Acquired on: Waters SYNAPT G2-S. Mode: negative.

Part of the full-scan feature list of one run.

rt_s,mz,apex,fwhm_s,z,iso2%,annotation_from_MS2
441,514.276,2.7e4,24,1,5,
441,611.377,4.3e3,28,-,-,
441,607.346,4.0e3,33,-,-,
441,421.225,3.8e3,28,1,8,
441,419.226,3.7e3,20,-,-,
441,183.103,1.2e3,12,-,-,
441,183.139,1.1e3,21,-,-,
446,489.269,1.5e4,12,-,-,
446,433.279,1.1e3,16,-,-,
449,513.269,1.9e4,16,-,-,
449,395.206,1.3e4,12,1,-,
449,567.315,1.2e4,20,-,-,
449,347.171,3.6e3,32,-,-,
449,535.251,3.1e3,25,-,-,
449,463.194,1.6e3,25,-,-,
449,471.257,1.5e3,16,-,-,
449,243.159,1.4e3,13,-,-,
454,227.128,6.3e3,15,-,-,
461,224.062,3.6e3,41,2,-,
469,325.184,1.9e4,31,1,7,C18H29O3S-
469,293.178,7.0e3,20,1,4,
474,397.222,8.3e3,13,1,-,
477,385.221,1.2e3,16,-,-,
502,315.253,3.0e3,20,-,-,
502,265.147,2.8e3,72,-,-,
502,343.247,1.3e3,16,-,-,
505,449.252,3.0e4,16,1,-,
505,288.619,1.3e3,64,1,-,
550,299.258,2.1e4,13,1,-,
553,339.199,1.2e4,48,1,5,
558,311.201,1.8e4,25,-,-,C21H27O2-
558,297.242,1.2e3,65,1,-,
566,307.194,2.0e3,41,1,-,
566,337.204,1.8e3,36,1,-,
566,271.227,1.6e3,28,-,-,
570,117.929,2.3e3,149,-,-,
570,194.905,1.5e3,112,-,-,
570,190.928,1.3e3,56,-,-,
573,265.147,2.5e4,28,1,6,
578,116.929,1.7e4,144,-,-,
578,297.152,9.9e3,56,-,-,
578,216.854,1.2e3,40,-,-,
581,274.884,1.5e3,76,1,-,
586,431.190,1.8e3,48,1,-,
590,238.835,2.0e3,68,-,-,
590,342.872,1.2e3,52,-,-,
595,298.155,1.7e3,56,-,-,
595,306.822,1.4e3,60,-,-,
601,100.934,6.6e3,208,-,-,
601,200.858,2.6e3,88,-,-,
601,102.957,1.7e3,253,-,-,
610,355.156,6.0e4,16,1,-,
623,348.889,1.2e3,76,-,-,
626,144.923,4.8e3,136,-,-,
646,383.188,1.8e4,12,-,-,
713,321.173,2.6e3,31,1,-,
722,788.762,1.1e3,71,-,-,
758,293.179,1.2e3,176,-,-,
763,309.174,2.8e3,31,1,-,
769,311.168,2.7e4,56,1,7,C17H27O3S-
769,379.155,2.0e3,53,1,-,
774,134.895,3.0e3,256,-,-,
786,136.892,1.4e3,93,-,-,
791,321.210,1.4e3,28,-,-,
794,736.750,1.8e3,20,-,-,
794,584.801,1.6e3,20,-,-,
794,432.855,1.2e3,25,-,-,
798,248.960,3.0e4,28,-,-,
798,112.986,2.6e4,24,-,-,
798,180.973,1.0e4,28,-,-,
798,264.934,6.2e3,17,-,-,
798,788.764,3.9e3,17,1,-,
798,416.882,3.6e3,20,-,-,
798,568.830,3.3e3,17,-,-,
798,500.842,3.1e3,17,-,-,
798,348.894,3.1e3,25,-,-,
798,720.777,2.8e3,17,1,33,
798,652.790,2.6e3,17,-,-,
798,804.737,2.0e3,17,1,56,
798,306.918,1.7e3,241,-,-,
798,638.815,1.1e3,17,-,-,
798,486.869,1.1e3,17,-,-,
802,238.931,2.2e3,244,-,-,
806,146.923,1.9e3,32,-,-,
811,288.618,2.7e3,16,-,-,
811,325.184,1.6e3,41,1,-,
811,194.905,1.2e3,40,-,-,
811,150.916,1.1e3,25,-,-,
814,116.929,1.9e4,13,-,-,
814,125.874,3.6e3,15,-,-,
814,127.870,2.3e3,15,-,-,
814,117.929,2.2e3,17,-,-,
814,173.871,1.9e3,12,-,-,
814,261.850,1.7e3,12,-,-,
814,219.845,1.2e3,12,-,-,
814,265.827,1.2e3,12,-,-,
814,224.062,1.1e3,20,-,-,
819,135.902,1.9e3,23,-,-,
822,145.931,2.5e4,31,1,1,
822,235.926,1.2e4,33,1,-,
822,352.853,1.0e4,24,1,-,
822,239.903,7.8e3,39,1,6,
822,101.941,7.5e3,31,1,-,
822,420.840,4.7e3,24,1,-,
822,262.858,3.9e3,24,-,-,
822,151.923,3.2e3,48,-,-,
822,146.938,2.7e3,33,-,-,
822,207.931,1.8e3,39,-,-,
822,307.855,1.6e3,31,1,21,
822,143.936,1.6e3,36,-,-,
822,225.898,1.3e3,23,-,-,
822,350.858,1.3e3,24,-,-,
822,263.866,1.3e3,28,-,-,
822,365.884,1.2e3,31,-,-,
826,195.913,3.9e3,33,1,7,
826,356.830,2.8e3,28,1,10,
826,289.885,1.8e3,56,1,37,
826,424.817,1.7e3,33,-,-,
826,206.973,1.2e3,36,-,-,
